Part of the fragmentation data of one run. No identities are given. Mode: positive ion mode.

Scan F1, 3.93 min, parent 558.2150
# above 70% of base peak
481.1150 526.2029 542.1834
# 30-70%
473.2641 495.1885 516.2217 540.2026 540.2310 541.1796 542.3602

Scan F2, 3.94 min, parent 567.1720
# above 70% of base peak
367.0813
# 30-70%
287.1391 305.1495 395.0761 454.1128
# 10-30%
192.0650 339.0865 368.0840 396.0793 455.1150

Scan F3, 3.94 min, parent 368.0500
# above 70% of base peak
296.0653 297.0754 324.0625
# 30-70%
295.0615 298.0801 321.0753 323.0935 339.0873
# 10-30%
269.0803 351.0863

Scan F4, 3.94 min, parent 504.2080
# above 70% of base peak
346.1278
# 30-70%
116.1074 391.1524 394.2325 486.2224
# 10-30%
327.1367 371.1219 392.1541 472.2087 485.2924

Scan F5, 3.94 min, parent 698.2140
# above 70% of base peak
698.2036
# 30-70%
288.1227
# 10-30%
109.0653 135.0408 154.0854 666.1819 680.2393 681.3986
# below 10%
376.2656 482.1130

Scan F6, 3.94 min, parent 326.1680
# above 70% of base peak
298.1310
# 30-70%
268.1215
# 10-30%
238.1102 256.1323 309.0778
# below 10%
275.1299 297.0715 299.1358 308.0953 310.0705

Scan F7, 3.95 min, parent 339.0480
# above 70% of base peak
297.0759
# 30-70%
294.2408 296.0875 297.1116 298.0825 311.0932 323.0864 324.0902 324.1203 339.0454

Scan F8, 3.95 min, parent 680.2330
# above 70% of base peak
680.2297
# 10-30%
154.0886 180.0650 274.1083 288.1241 502.3360 647.1351 662.1921 663.2109 663.2620

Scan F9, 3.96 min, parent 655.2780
# above 70% of base peak
655.2779
# below 10%
367.0832 400.3245 425.0819 453.0896 467.0476 485.1044 509.0525 510.0568 622.1415

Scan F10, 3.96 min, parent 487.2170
# above 70% of base peak
373.1277 442.2228
# 30-70%
387.1556
# 10-30%
317.1370 345.1341 374.1301 428.1628 443.2280 470.1794
# below 10%
154.0838

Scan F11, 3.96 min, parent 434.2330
# above 70% of base peak
275.1751 367.0822
# 30-70%
300.1216 321.1822 395.0774
# 10-30%
276.1627 342.1316 368.0811 417.2401 418.1619

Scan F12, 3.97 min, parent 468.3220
# above 70% of base peak
300.1256
# 10-30%
301.1026 408.1750 436.1699 450.1600 450.1902 451.1794 452.1617 453.0930 454.1889

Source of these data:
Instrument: Xevo TQ MS
Sample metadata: run type: pooled QC
Title: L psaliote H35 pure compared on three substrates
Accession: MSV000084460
